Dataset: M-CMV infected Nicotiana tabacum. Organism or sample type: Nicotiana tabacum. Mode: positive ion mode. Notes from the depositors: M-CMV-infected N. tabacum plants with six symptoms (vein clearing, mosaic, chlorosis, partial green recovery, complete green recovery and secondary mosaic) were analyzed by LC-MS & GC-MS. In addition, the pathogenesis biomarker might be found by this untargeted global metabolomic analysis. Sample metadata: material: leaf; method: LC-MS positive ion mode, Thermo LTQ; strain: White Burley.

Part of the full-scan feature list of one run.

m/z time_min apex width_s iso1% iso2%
285.5 0.88 1.9e4 3 - -
419.8 0.88 1.3e4 4 - -
340.1 0.89 5.6e4 4 - -
161.1 0.89 3.1e4 2 - -
472.8 0.89 3.0e4 4 - -
203.2 0.89 2.4e4 6 - -
245.1 0.89 2.1e4 2 - -
320.0 0.89 1.7e4 3 - -
456.9 0.89 1.5e4 5 38 -
293.1 0.89 1.2e4 7 - -
269.1 0.90 3.3e4 2 - -
246.2 0.90 3.1e4 2 - -
610.2 0.90 2.5e4 2 - -
209.0 0.91 5.2e4 2 - -
269.8 0.91 4.4e4 1 - -
271.0 0.91 4.3e4 2 - -
369.0 0.91 1.8e4 2 - -
413.7 0.91 1.6e4 3 - -
414.1 0.92 2.7e4 2 34 -
522.2 0.92 1.2e4 2 20 16
284.2 0.92 1.4e4 3 - -
176.1 0.92 1.4e4 10 - -
88.0 0.94 3.1e4 26 - -
341.2 0.94 3.1e4 2 - -
212.0 0.94 2.6e4 2 - -
218.1 0.94 1.8e4 2 - -
122.1 0.94 1.5e4 9 - -
507.9 0.95 1.2e4 2 - -
190.9 0.96 3.0e4 2 - -
236.1 0.96 1.5e4 5 - -
220.1 0.97 6.3e4 2 22 -
235.0 0.97 4.8e4 2 - -
300.1 0.97 3.2e4 4 - -
396.0 0.97 3.1e4 3 35 -
234.1 0.97 2.2e4 6 - -
178.0 0.97 1.3e4 12 - -
208.1 0.97 1.7e4 7 - -
395.2 0.97 1.5e4 3 - -
233.1 0.98 2.8e4 2 - -
274.1 0.99 1.1e4 2 - -
174.1 0.99 3.8e4 3 - -
186.1 1.00 6.0e4 4 - -
346.0 1.00 3.9e4 3 - -
347.3 1.00 1.2e4 2 - -
217.2 1.01 4.9e4 2 - -
346.2 1.01 2.3e4 3 - -
100.1 1.01 2.3e4 3 - -
219.2 1.02 5.9e4 4 - -
86.0 1.02 3.5e4 2 - -
295.3 1.02 2.0e4 6 - -
705.2 1.02 1.5e4 3 - -
342.1 1.02 1.4e4 3 - -
189.1 1.03 2.2e4 2 - -
253.0 1.03 1.2e4 12 - -
281.1 1.03 1.2e4 10 - -
192.2 1.05 5.1e4 2 - -
194.1 1.05 2.6e4 2 - -
251.9 1.05 1.7e4 3 - -
445.8 1.05 1.5e4 3 - -
251.1 1.05 1.2e4 3 - -
182.0 1.06 4.9e4 11 - -
238.1 1.06 4.4e4 2 - -
195.9 1.06 2.3e4 10 - -
134.0 1.06 1.9e4 4 - -
248.1 1.06 1.8e4 6 - -
445.2 1.06 1.7e4 3 - -
245.1 1.07 2.3e4 2 - -
128.1 1.07 1.5e4 2 - -
390.3 1.07 1.1e4 3 - -
242.8 1.08 5.0e4 2 - -
447.9 1.08 4.7e4 2 - -
254.1 1.08 1.3e4 3 - -
315.1 1.08 1.2e4 4 - -
332.0 1.08 1.2e4 2 - -
438.2 1.08 1.1e4 3 - -
317.1 1.09 2.3e4 2 - -
230.1 1.09 1.4e4 3 - -
427.2 1.09 5.0e4 2 34 -
221.9 1.09 4.9e4 2 - -
296.9 1.09 2.9e4 3 - -
295.9 1.09 2.6e4 8 - -
426.5 1.09 1.8e4 2 - -
232.0 1.09 1.3e4 3 - -
515.3 1.10 6.6e4 2 22 8
130.1 1.10 5.8e4 2 - -
99.1 1.10 2.6e4 2 - -
295.4 1.10 1.8e4 2 - -
160.1 1.10 1.7e4 6 - -
284.2 1.10 1.2e4 5 - -
391.2 1.11 3.1e4 12 27 -
321.9 1.11 2.7e4 2 - -
263.2 1.11 1.9e4 2 - -
272.2 1.11 1.3e4 2 - -
402.8 1.11 3.9e4 3 30 -
415.0 1.11 3.8e4 2 33 -
142.2 1.11 3.4e4 3 - -
175.1 1.11 3.1e4 3 - -
225.2 1.11 2.1e4 2 - -
910.0 1.11 1.3e4 2 - -
255.2 1.11 1.2e4 8 - -
513.1 1.11 1.2e4 2 - -
448.9 1.11 1.2e4 3 - -
661.9 1.12 4.8e4 2 50 18
510.2 1.12 3.5e4 3 - -
608.9 1.12 2.9e4 2 - -
107.1 1.12 2.8e4 2 - -
607.8 1.12 2.7e4 2 - -
511.0 1.12 2.2e4 2 52 -
606.7 1.12 1.5e4 2 - -
124.0 1.13 6.3e4 3 - -
661.1 1.13 2.0e4 2 - -
449.2 1.13 1.3e4 2 - -
301.9 1.13 2.3e4 1 - -
431.9 1.13 1.4e4 3 - -
169.1 1.14 4.0e4 4 - -
220.1 1.14 1.6e4 2 - -
133.1 1.15 2.3e4 5 - -
119.0 1.15 2.3e4 2 - -
206.1 1.15 1.7e4 2 - -
177.1 1.15 1.3e4 2 - -
491.1 1.15 1.3e4 2 41 -
316.1 1.15 1.1e4 2 - -
229.2 1.16 5.3e4 2 - -
215.2 1.16 4.8e4 1 24 -
286.2 1.16 4.1e4 3 - -
190.0 1.16 2.8e4 2 - -
214.1 1.16 2.8e4 2 - -
241.3 1.16 2.4e4 3 - -
344.1 1.16 2.0e4 2 34 -
341.1 1.16 1.9e4 3 - -
308.1 1.16 1.9e4 2 - -
192.1 1.16 1.2e4 2 - -
314.1 1.16 5.1e4 3 - -
231.2 1.16 4.8e4 3 - -
638.2 1.16 3.0e4 1 - -
189.1 1.16 1.4e4 2 - -
589.0 1.17 2.9e4 2 - -
246.0 1.17 1.6e4 2 - -
423.2 1.17 1.6e4 2 - -
360.3 1.18 6.0e4 2 - -
235.2 1.19 4.1e4 3 - -
224.1 1.19 2.2e4 3 - -
247.0 1.19 1.8e4 10 - -
88.0 1.20 4.1e4 6 - -
646.2 1.20 2.3e4 2 - -
838.4 1.20 1.8e4 2 - -
81.1 1.20 1.5e4 3 - -
175.1 1.20 1.2e4 2 - -
646.7 1.21 2.9e4 2 - -
237.0 1.21 2.8e4 5 - -
238.8 1.21 2.3e4 4 - -
110.2 1.21 2.0e4 7 - -
354.3 1.21 2.0e4 4 - -
629.6 1.21 1.4e4 5 - -
615.0 1.21 1.4e4 2 - -
402.7 1.22 2.6e4 2 - -
515.3 1.22 2.6e4 2 - -
516.5 1.22 1.6e4 3 - -
354.8 1.23 5.0e4 2 - -
363.0 1.23 4.7e4 3 - -
124.9 1.23 2.2e4 6 - -
293.3 1.23 1.2e4 2 - -
406.5 1.25 2.2e4 3 - -
110.8 1.26 6.8e4 7 - -
441.0 1.26 4.7e4 3 - -
144.1 1.26 5.7e4 2 - -
407.0 1.26 4.9e4 4 23 15
172.1 1.26 4.4e4 3 - -
439.1 1.26 4.0e4 6 - -
225.0 1.26 3.5e4 3 - -
80.2 1.26 2.4e4 3 - -
138.1 1.26 1.9e4 2 - -
174.2 1.26 1.4e4 4 - -
536.0 1.26 1.2e4 5 - -
522.1 1.26 1.1e4 2 33 -
215.1 1.27 5.0e4 7 - -
170.1 1.27 4.5e4 3 - -
223.1 1.27 3.9e4 8 - -
400.4 1.27 3.0e4 3 - -
440.2 1.27 2.8e4 6 - -
258.3 1.27 2.5e4 2 - -
352.3 1.27 2.3e4 2 - -
364.0 1.27 1.9e4 5 - -
630.8 1.27 1.5e4 2 - -
316.1 1.27 4.9e4 3 15 -
353.8 1.27 2.0e4 3 - -
227.1 1.27 1.5e4 6 - -
436.1 1.27 1.1e4 4 - -
224.2 1.28 3.0e4 4 - -
192.3 1.28 2.3e4 5 - -
214.2 1.29 2.3e4 2 - -
344.1 1.29 1.5e4 4 - -
295.9 1.30 1.4e4 6 - -
340.4 1.31 1.6e4 4 - -
206.1 1.32 5.9e4 3 - -
245.2 1.32 2.9e4 3 - -
307.8 1.32 2.5e4 1 - -
107.0 1.32 2.1e4 4 - -
358.3 1.32 1.6e4 2 - -
322.9 1.32 5.1e4 2 - -
